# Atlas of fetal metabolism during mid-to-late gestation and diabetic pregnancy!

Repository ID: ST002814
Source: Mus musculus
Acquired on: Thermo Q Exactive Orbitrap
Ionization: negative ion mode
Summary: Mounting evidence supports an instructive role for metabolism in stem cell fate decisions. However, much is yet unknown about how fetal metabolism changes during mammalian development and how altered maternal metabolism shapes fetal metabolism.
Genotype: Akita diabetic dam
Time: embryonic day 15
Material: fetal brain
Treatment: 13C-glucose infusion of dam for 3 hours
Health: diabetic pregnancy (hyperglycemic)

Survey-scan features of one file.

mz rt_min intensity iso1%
520.9053 10.65 4.9e4 -
240.9762 10.65 4.8e4 -
463.9987 10.65 4.7e4 -
190.9820 10.65 4.1e4 -
290.9669 10.65 3.8e4 -
111.0186 10.65 3.8e4 -
486.9731 10.65 3.5e4 -
522.9395 10.65 3.4e4 -
265.4668 10.65 3.4e4 -
300.9495 10.65 3.1e4 -
143.9142 10.65 2.6e4 -
450.9469 10.65 2.6e4 -
200.9925 10.65 2.5e4 -
220.5039 10.65 2.3e4 -
507.9360 10.65 2.3e4 -
180.5205 10.65 2.2e4 -
542.9273 10.65 2.2e4 -
463.9834 10.65 2.1e4 -
445.0258 10.65 2.1e4 -
362.0500 10.65 2.0e4 -
158.9236 10.65 2.0e4 -
542.8875 10.65 1.8e4 -
392.9025 10.65 1.6e4 -
473.4724 10.65 1.4e4 -
113.0140 10.70 2.2e5 -
372.9693 10.70 2.0e5 41
296.9994 10.70 1.7e5 -
131.0246 10.70 1.6e5 -
191.0095 10.70 1.6e5 -
212.9881 10.70 1.6e5 -
191.0886 10.70 1.5e5 -
295.9961 10.70 1.5e5 -
177.0216 10.70 1.4e5 -
374.9761 10.70 1.0e5 -
114.0173 10.70 8.2e4 -
190.9868 10.70 8.1e4 -
193.0160 10.70 7.9e4 -
298.0028 10.70 7.8e4 -
192.0120 10.70 7.4e4 -
192.0930 10.70 7.3e4 -
132.0280 10.70 7.2e4 -
233.0058 10.70 6.7e4 -
232.0022 10.70 6.5e4 -
86.0313 10.70 5.4e4 -
191.0303 10.70 5.2e4 -
371.9736 10.70 4.8e4 -
375.9794 10.70 4.5e4 40
296.0032 10.70 4.1e4 22
178.0249 10.70 3.6e4 -
299.0058 10.70 3.4e4 -
194.1004 10.70 3.3e4 -
487.9770 10.70 3.1e4 -
247.0089 10.70 3.1e4 -
234.0091 10.70 2.8e4 -
87.0347 10.70 2.3e4 -
310.9664 10.70 2.1e4 -
192.9884 10.70 2.0e4 -
232.9965 10.70 2.0e4 -
218.0184 10.70 2.0e4 -
407.0344 10.70 1.7e4 -
126.9873 10.70 1.7e4 -
366.0255 10.76 1.9e5 26
87.0072 10.76 1.3e5 -
230.9988 10.76 1.3e5 -
604.0681 10.76 1.1e5 56
213.0006 10.76 1.1e5 -
293.9966 10.76 8.0e4 -
214.9949 10.76 7.8e4 -
213.9920 10.76 6.7e4 -
368.0320 10.76 5.7e4 -
215.0077 10.76 5.6e4 -
607.0778 10.76 4.7e4 48
606.0745 10.76 4.5e4 -
214.0039 10.76 4.4e4 -
369.0354 10.76 4.3e4 -
217.0146 10.76 4.1e4 -
182.5085 10.76 3.8e4 -
215.9987 10.76 3.3e4 -
610.0884 10.76 3.0e4 -
294.9995 10.76 2.9e4 -
310.9775 10.76 2.8e4 -
182.9980 10.76 2.8e4 -
370.0386 10.76 2.5e4 -
115.0208 10.76 2.3e4 -
216.0107 10.76 2.2e4 -
214.9856 10.76 1.9e4 -
332.9594 10.76 1.6e4 -
217.0018 10.76 1.6e4 -
228.9746 10.76 1.5e4 -
253.9841 10.76 1.5e4 -
191.0277 10.81 1.3e5 21
190.9897 10.81 1.1e5 -
262.0562 10.81 9.9e4 -
182.8957 10.81 8.6e4 -
182.9878 10.81 7.8e4 -
191.0259 10.81 7.5e4 -
193.0344 10.81 7.3e4 -
192.0311 10.81 6.7e4 -
192.9954 10.81 5.9e4 -
88.0105 10.81 5.2e4 -
